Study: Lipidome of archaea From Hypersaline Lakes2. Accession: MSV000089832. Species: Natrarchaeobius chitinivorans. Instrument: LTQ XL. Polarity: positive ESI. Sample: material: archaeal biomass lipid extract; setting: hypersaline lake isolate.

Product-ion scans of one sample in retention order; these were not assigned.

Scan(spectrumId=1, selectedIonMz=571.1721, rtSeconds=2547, mzs=[177.1479,199.2138,207.8013,221.2145,229.0178,229.7553,243.2635,251.8091,265.2056,273.7893,309.2999,313.3541,319.9001,341.9671,353.2206,357.3915,363.6935,364.4476,385.7462,407.8215,437.1332,450.5005,459.0157,459.9413,527.0587,547.4104,549.0956,564.4802], intensities=[13,9,13,19,5,15,9,18,9,17,4,11,12,31,5,12,14,7,11,5,4,44,100,7,19,4,16,3])

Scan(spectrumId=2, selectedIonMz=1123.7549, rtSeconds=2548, mzs=[265.1454,309.3269,310.3157,313.3527,333.3814,353.3796,397.1778,398.2656,399.3989,441.5032,483.4216,485.3132,529.4477,532.3607,573.3386,617.4720,657.6635,661.2900,705.4401,749.6545,753.6589,797.7477,812.6467,841.4125,860.4009,899.7835,900.8288,903.7408,947.2154,991.8982,1035.6652,1037.0117,1079.8722,1080.8842,1090.7478,1104.4329], intensities=[33,52,46,77,19,30,63,37,40,28,30,46,85,24,56,84,31,75,20,31,25,25,24,45,37,100,29,41,20,35,92,42,89,35,40,90])

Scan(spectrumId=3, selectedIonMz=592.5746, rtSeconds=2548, mzs=[251.8038,273.8892,339.2489,355.0953,376.9778,383.3331,398.8792,450.3631,459.0540,460.0851,531.0396,540.1955,573.1348,575.4114,581.6354,582.8121,583.9612,584.6615], intensities=[5,6,3,4,4,3,5,4,33,5,4,5,3,8,17,8,100,48])

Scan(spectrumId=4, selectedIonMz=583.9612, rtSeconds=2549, mzs=[133.0586,177.1741,199.2399,221.2383,243.2070,265.1650,273.8966,309.2315,317.7732,339.3839,353.0316,355.0151,376.9603,383.3468,437.3294,450.4597,458.9973,459.8786,469.8521,540.0698,562.1939,564.6080], intensities=[6,11,3,17,3,4,14,4,3,8,7,14,6,6,4,31,100,5,8,11,9,5])

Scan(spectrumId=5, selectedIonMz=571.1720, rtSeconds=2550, mzs=[133.1638,177.1584,221.2780,243.3046,251.8079,265.2231,273.8697,295.7268,309.2085,313.3698,317.8113,319.8901,341.9171,353.2099,357.3325,363.8324,385.7774,386.4350,406.1317,407.9199,436.8109,450.4879,458.9398,459.9734,505.4216,527.2658,547.4182,549.1915,562.4819], intensities=[11,9,21,7,21,10,14,10,5,10,4,16,28,5,13,12,8,3,5,8,3,44,100,6,3,22,5,21,3])

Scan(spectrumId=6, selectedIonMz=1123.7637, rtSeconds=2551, mzs=[265.2677,309.2906,311.3422,313.1542,353.2048,357.4138,397.1879,398.4131,441.4446,443.4694,485.2889,529.5036,531.5068,573.2825,575.5135,617.2515,639.7814,661.3147,665.5641,683.3633,705.4787,723.8972,727.4968,749.5518,753.3767,793.6229,815.4194,841.9196,859.9435,899.6866,946.9993,947.7357,992.1235,1035.8076,1036.9175,1079.8302], intensities=[19,36,45,20,31,100,75,21,98,25,28,64,34,74,19,35,29,60,35,21,31,23,39,56,47,27,35,36,28,99,28,41,29,88,34,65])

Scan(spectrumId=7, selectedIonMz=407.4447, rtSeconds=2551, mzs=[360.4219,361.4320], intensities=[100,28])

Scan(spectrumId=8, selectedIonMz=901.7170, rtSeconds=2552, mzs=[249.1174,733.7076,869.7404,870.7542,883.0917,883.7278,884.6367], intensities=[21,3,49,16,8,100,39])

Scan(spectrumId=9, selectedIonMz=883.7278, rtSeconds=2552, mzs=[216.9842,231.0249,249.1877,250.0672,355.2809,435.4963,449.4445,529.3759,530.4019,571.5009,585.4467,586.4778,600.6999,601.6414,603.4418,604.6843,804.6977,863.3969], intensities=[5,17,100,3,4,9,11,73,14,4,45,8,5,3,17,4,7,3])

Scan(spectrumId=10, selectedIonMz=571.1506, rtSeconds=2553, mzs=[133.0865,177.2042,221.1362,239.3042,243.2975,251.7279,265.2395,273.7548,287.2769,296.2097,309.3652,313.3032,317.6992,319.9069,339.8670,341.8369,353.2245,357.2825,363.7731,385.9158,397.2613,406.3112,408.0224,437.4344,450.4713,458.8310,459.5351,517.9976,526.9625,527.5899,547.3832,549.1826,550.2167], intensities=[14,14,27,4,15,25,10,23,4,3,8,13,4,14,4,40,4,17,17,15,3,5,10,4,41,100,34,3,16,5,6,30,4])

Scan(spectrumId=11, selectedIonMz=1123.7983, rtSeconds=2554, mzs=[265.2006,309.1995,313.2319,353.3233,357.2485,397.2496,399.2859,441.3514,485.4627,489.3475,509.4774,529.4824,551.5937,573.3560,577.1367,595.4865,617.4127,621.3848,661.4828,665.4534,705.4061,709.4372,749.6658,753.5565,797.6650,815.7087,816.5933,881.6129,899.7078,973.2670,974.5142,991.7277,1035.7253,1060.7083,1062.5156,1079.7336], intensities=[75,56,44,26,100,90,18,48,67,22,24,45,31,63,24,20,29,28,34,25,33,22,38,32,23,54,21,27,86,23,22,32,47,27,32,84])

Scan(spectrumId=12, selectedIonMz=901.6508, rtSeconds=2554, mzs=[249.0038,733.7082,855.2817,869.6290,870.7087,883.5901,884.7018], intensities=[21,3,6,42,18,100,46])

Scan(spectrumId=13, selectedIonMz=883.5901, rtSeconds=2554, mzs=[217.0793,231.1179,249.1266,250.2268,338.7422,435.3287,449.4152,529.3524,530.5101,571.4348,585.4858,586.5832,603.3787,604.4839,804.7316,864.7065,865.5609], intensities=[4,22,100,5,6,11,6,72,15,6,59,15,43,6,7,4,3])

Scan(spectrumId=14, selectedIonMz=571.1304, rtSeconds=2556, mzs=[177.1142,221.2060,243.1573,243.7989,251.7401,265.2310,309.1867,311.1610,313.2409,317.7478,319.8647,341.7374,342.3884,357.2249,364.0031,386.0953,397.2105,407.3651,414.8291,419.3662,437.1098,450.3199,451.0217,459.0103,460.0692,505.0300,527.1572,548.8786,549.5529], intensities=[8,19,7,3,17,11,8,3,8,6,14,19,6,13,11,12,4,4,3,3,6,24,14,100,7,4,19,13,5])

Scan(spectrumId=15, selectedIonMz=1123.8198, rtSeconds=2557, mzs=[265.3119,289.3569,309.3093,313.3054,353.2620,355.2702,357.2634,397.3608,441.3380,485.3847,529.3932,533.2664,574.4506,575.3828,617.3228,635.1974,661.5662,665.6173,683.7211,689.4093,705.5792,771.4410,793.6245,815.8607,841.6624,865.3885,899.6127,900.5874,903.7493,929.1540,947.8574,991.7307,1035.6578,1036.6879,1079.9049,1080.9314], intensities=[42,13,32,38,45,12,40,26,20,100,28,14,16,12,33,13,29,11,15,12,29,17,21,14,16,12,65,24,16,25,18,12,58,22,44,29])

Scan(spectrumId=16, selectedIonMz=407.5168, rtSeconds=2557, mzs=[360.4023,361.4076], intensities=[100,25])

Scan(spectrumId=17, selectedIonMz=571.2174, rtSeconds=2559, mzs=[177.0852,221.0735,243.1389,265.1477,295.8066,309.2356,317.6744,319.8194,341.8926,342.9580,353.4018,357.2585,363.9524,385.9535,397.3190,429.7945,450.4876,458.9936,459.8983,504.9985,526.9997,548.8991,549.7661], intensities=[9,14,6,7,5,5,3,16,27,3,4,9,22,12,4,3,29,100,3,3,14,15,5])

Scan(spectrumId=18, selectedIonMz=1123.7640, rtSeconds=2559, mzs=[265.2477,309.1463,353.3101,355.2599,356.4347,357.1835,397.2596,441.3173,485.3720,488.6857,529.4086,573.4233,595.3047,617.4957,621.3490,644.5496,661.2516,665.6921,705.4084,709.4737,753.3344,811.5663,841.5295,859.7896,885.4821,886.2961,899.6548,903.4555,929.5930,947.7665,991.7881,1035.8263,1079.7521,1081.1469,1084.0623,1105.3829], intensities=[45,57,64,16,18,27,100,64,21,21,25,49,17,22,49,14,14,25,36,25,15,17,28,46,22,24,56,30,16,53,35,71,29,15,17,14])

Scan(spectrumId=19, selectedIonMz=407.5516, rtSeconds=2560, mzs=[360.4403,361.4421], intensities=[100,22])

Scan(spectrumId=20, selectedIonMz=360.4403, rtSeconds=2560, mzs=[247.2595,343.1412,344.1630], intensities=[32,100,72])

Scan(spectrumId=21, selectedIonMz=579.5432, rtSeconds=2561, mzs=[251.7960,273.7482,342.0196,363.7762,385.9561,408.0009,459.0639,459.9627,527.1503,549.2138,561.1880,562.2886,563.2103,570.9348,571.6280], intensities=[5,4,6,5,7,3,25,3,5,4,5,5,3,100,62])

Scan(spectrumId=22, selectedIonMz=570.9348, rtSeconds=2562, mzs=[177.1396,199.1709,221.1721,221.9095,229.8286,251.7650,265.1295,273.7940,287.2245,295.7128,309.3506,313.3120,317.6749,319.9041,341.8442,353.2008,357.3470,363.7752,386.0047,397.4142,406.4470,407.7241,428.4390,429.7948,436.7213,450.4445,451.3610,458.9535,527.1036,547.3036,549.0989,561.1690], intensities=[16,10,19,3,30,25,8,22,3,11,5,20,8,19,35,5,14,22,26,5,6,7,3,5,4,36,7,100,32,5,23,3])

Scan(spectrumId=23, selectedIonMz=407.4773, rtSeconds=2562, mzs=[226.9980,361.4361,362.4480,389.1814], intensities=[3,100,13,8])

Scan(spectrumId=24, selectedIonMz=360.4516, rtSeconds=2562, mzs=[252.2171,304.2434,317.3011,342.9662], intensities=[21,24,7,100])

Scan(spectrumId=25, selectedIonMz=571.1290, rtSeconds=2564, mzs=[133.1476,177.1805,199.2524,221.1391,265.1782,273.7393,309.3112,319.7076,341.9753,353.2679,357.3080,363.9248,385.7547,414.9265,419.4542,437.2761,450.3279,451.1374,458.9746,524.6855,526.8972,527.5888,547.4715,549.0448], intensities=[11,13,6,17,8,8,5,13,30,4,10,19,10,3,4,3,26,6,100,4,10,7,5,17])

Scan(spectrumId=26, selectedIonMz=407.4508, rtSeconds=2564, mzs=[360.3885,361.3855,362.3573], intensities=[100,25,4])

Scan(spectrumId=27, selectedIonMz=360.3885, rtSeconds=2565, mzs=[181.2062,298.1351,301.9526,311.8611,314.6963,319.1131,332.9850,343.2847,343.9702], intensities=[23,44,21,26,8,10,31,100,19])

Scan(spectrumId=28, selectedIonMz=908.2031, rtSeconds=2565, mzs=[363.1843,373.2344,406.4892,430.1349,523.4030,603.2414,606.8566,607.7473,626.8903,629.4239,634.7107,635.3876,636.2048,765.3947,770.9987,779.4186,811.1132,819.6004,820.2286,826.0096,837.4350,838.9688,846.4924,848.5483,855.0767,855.7075,864.6529,873.6057,881.8659,883.3572,887.7202,888.6649,889.6944,890.8214,891.7197,905.8745], intensities=[5,4,6,4,6,8,5,8,4,8,4,14,6,5,10,7,6,9,16,6,4,7,8,6,100,70,4,4,4,4,14,9,19,52,7,20])

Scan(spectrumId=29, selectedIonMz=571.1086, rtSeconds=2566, mzs=[133.1005,177.0721,199.0955,199.7831,221.2152,265.1018,273.7365,295.7604,309.3280,313.2911,317.8762,319.8617,341.8002,357.3314,363.8995,386.0987,397.2701,407.6755,419.3546,436.6650,450.2542,451.0018,459.0805,527.1871,547.3632,548.8749,549.7503,561.1365], intensities=[10,10,9,3,24,11,11,9,6,12,4,11,26,13,17,10,5,3,5,4,20,15,100,24,4,12,4,5])

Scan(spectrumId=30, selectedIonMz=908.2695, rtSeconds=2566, mzs=[260.1515,603.5114,607.7305,629.3410,635.0519,635.7164,765.5565,770.8125,819.6082,846.2244,855.2468,856.1586,864.5173,865.4473,887.6703,888.9355,889.8589,890.5994,891.3110,905.6299], intensities=[3,10,7,7,3,5,4,6,5,5,100,5,4,3,4,6,14,10,11,8])

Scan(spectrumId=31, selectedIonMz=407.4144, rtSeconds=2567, mzs=[361.4424,362.3504,389.0494,405.6577], intensities=[100,15,6,4])

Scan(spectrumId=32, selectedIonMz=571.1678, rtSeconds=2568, mzs=[133.0960,177.1154,199.1378,221.1832,222.2780,243.2178,251.7911,265.2088,273.9244,295.7388,309.2861,313.2221,318.0146,319.7865,341.8411,353.2373,357.3574,363.9653,386.0090,407.7816,419.5063,429.8025,450.5021,458.9804,527.1392,547.2689,549.0925], intensities=[9,9,6,12,4,7,26,5,12,6,6,11,4,13,29,4,10,21,13,4,3,3,27,100,16,4,20])

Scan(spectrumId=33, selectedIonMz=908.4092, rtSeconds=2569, mzs=[260.2112,603.5818,629.5048,635.4187,819.7159,855.3386,856.2147,864.7156,889.1321,890.4543,891.1944,891.9214,905.9316,906.8652], intensities=[5,6,6,3,7,100,7,7,7,16,13,4,5,3])

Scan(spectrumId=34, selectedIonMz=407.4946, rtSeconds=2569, mzs=[360.3059,361.4019,362.4203], intensities=[100,25,4])

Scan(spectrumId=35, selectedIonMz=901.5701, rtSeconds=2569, mzs=[249.0363,603.6336,733.6661,855.0751,855.8603,869.6929,870.8155,883.6926,884.7563], intensities=[19,4,3,11,16,46,19,100,39])

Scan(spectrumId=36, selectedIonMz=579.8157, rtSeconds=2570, mzs=[273.9089,295.7483,341.9882,363.8165,385.9395,458.8236,527.1877,549.1199,561.0656,562.2012,570.9642,571.6058], intensities=[3,3,4,4,6,14,4,3,6,4,100,67])

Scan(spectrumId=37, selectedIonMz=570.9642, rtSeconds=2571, mzs=[177.1450,207.8289,221.2255,230.2796,251.8071,265.2866,273.7519,295.7935,309.1669,319.8832,341.9317,353.3880,357.2384,363.9012,385.7264,407.8949,429.8709,437.1502,450.4727,459.0264,460.0012,527.1083,547.5931,549.1066], intensities=[11,6,18,3,21,8,16,9,5,13,27,5,16,13,11,4,4,5,32,100,5,15,4,11])

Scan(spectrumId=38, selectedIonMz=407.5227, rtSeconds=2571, mzs=[360.3832,361.3818], intensities=[100,23])

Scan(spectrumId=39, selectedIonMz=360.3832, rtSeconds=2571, mzs=[293.2416,300.0448,315.1268,340.9023,343.1148,345.2047], intensities=[11,15,13,9,100,29])

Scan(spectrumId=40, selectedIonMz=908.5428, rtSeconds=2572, mzs=[260.2483,406.4679,603.4720,607.7390,635.3882,819.4996,820.1997,846.6100,855.3406,856.3594,888.8017,890.5058,891.2568,905.9846], intensities=[3,4,5,3,9,4,5,3,100,15,4,13,16,4])
